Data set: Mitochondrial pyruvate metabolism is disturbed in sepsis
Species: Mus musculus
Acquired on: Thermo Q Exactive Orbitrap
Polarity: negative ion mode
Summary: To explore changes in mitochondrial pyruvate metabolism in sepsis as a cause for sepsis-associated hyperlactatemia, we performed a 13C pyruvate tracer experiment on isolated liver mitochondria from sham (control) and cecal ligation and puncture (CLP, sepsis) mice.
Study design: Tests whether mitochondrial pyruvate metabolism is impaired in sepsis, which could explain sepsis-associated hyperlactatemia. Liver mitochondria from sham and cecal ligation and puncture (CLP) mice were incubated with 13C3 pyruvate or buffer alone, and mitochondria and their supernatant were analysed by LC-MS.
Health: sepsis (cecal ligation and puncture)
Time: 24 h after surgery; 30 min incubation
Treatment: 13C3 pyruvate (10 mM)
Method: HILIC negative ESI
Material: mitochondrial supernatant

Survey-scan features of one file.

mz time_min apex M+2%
243.123 18.21 4.3e5 -
147.030 18.25 1.0e6 -
243.171 18.29 3.6e5 -
195.150 18.40 5.7e5 -
368.152 18.41 3.9e5 -
143.071 18.44 2.8e6 -
137.024 18.44 1.3e6 -
147.030 18.44 1.1e6 -
100.934 18.48 7.6e6 -
228.087 18.54 5.1e5 -
181.009 18.54 4.6e5 -
219.087 18.54 3.8e5 -
147.030 18.55 1.0e6 -
154.051 18.61 1.1e6 -
147.030 18.62 1.0e6 -
203.092 18.62 3.0e5 -
155.002 18.67 5.8e6 -
147.030 18.67 1.0e6 -
230.139 18.67 7.3e5 -
187.117 18.67 4.3e5 -
169.012 18.67 3.4e5 -
231.087 18.68 4.4e5 -
186.113 18.69 4.0e6 -
147.030 18.72 9.8e5 -
147.030 18.84 1.0e6 -
282.170 18.88 3.4e5 -
185.043 18.89 3.1e5 -
212.092 18.98 1.2e6 -
147.030 18.99 1.1e6 -
131.046 18.99 5.3e5 -
225.160 19.01 4.6e5 -
147.030 19.05 1.1e6 -
260.186 19.06 3.6e5 -
273.181 19.08 3.8e5 -
178.087 19.09 1.4e6 -
296.185 19.11 6.2e5 -
116.921 19.22 3.5e6 -
147.030 19.26 1.2e6 -
239.089 19.27 3.3e5 -
221.139 19.33 3.4e5 -
260.149 19.34 1.3e6 -
99.082 19.35 1.2e6 -
172.070 19.36 3.9e5 -
285.181 19.41 6.2e5 -
169.062 19.42 8.8e5 -
282.134 19.42 5.6e5 -
155.002 19.43 5.6e6 -
171.066 19.43 4.7e6 -
147.030 19.43 1.2e6 -
240.087 19.43 7.0e5 -
239.139 19.50 1.3e6 -
163.040 19.50 7.2e5 -
173.101 19.52 4.2e5 -
147.030 19.53 1.3e6 -
203.128 19.53 6.5e5 -
172.098 19.55 5.0e6 -
141.019 19.58 3.8e5 -
147.030 19.62 1.2e6 -
286.238 19.63 8.4e5 -
199.097 19.63 5.5e5 -
141.019 19.63 4.0e5 -
188.101 19.69 5.6e5 -
187.097 19.72 5.6e6 -
222.149 19.72 5.9e5 -
136.048 19.75 4.1e5 -
147.030 19.78 1.3e6 -
97.066 19.78 4.6e5 -
135.045 19.79 5.0e6 -
115.040 19.79 4.4e6 -
195.100 19.80 6.7e5 -
147.030 19.86 1.2e6 -
252.087 19.91 4.4e5 -
250.108 19.92 4.6e6 -
171.103 19.94 4.5e6 -
187.117 19.94 3.7e5 -
185.129 19.96 4.0e5 -
172.106 19.96 4.0e5 -
171.103 20.05 4.0e6 -
147.030 20.05 1.2e6 -
100.077 20.09 5.1e5 -
147.041 20.10 1.3e6 -
214.108 20.14 2.7e6 -
169.087 20.15 1.4e6 -
399.321 20.18 3.5e5 -
198.113 20.19 2.4e6 -
256.227 20.19 9.1e5 -
353.160 20.19 3.2e5 -
115.040 20.20 4.4e6 -
125.097 20.20 8.8e5 -
101.024 20.21 7.4e6 -
94.030 20.21 2.7e6 -
154.124 20.21 1.1e6 -
119.025 20.21 3.2e5 -
200.129 20.29 3.8e6 -
290.196 20.31 3.1e5 -
224.165 20.34 3.9e5 -
246.170 20.37 3.3e5 -
353.160 20.37 3.2e5 -
189.077 20.38 6.4e5 -
201.132 20.42 5.2e5 -
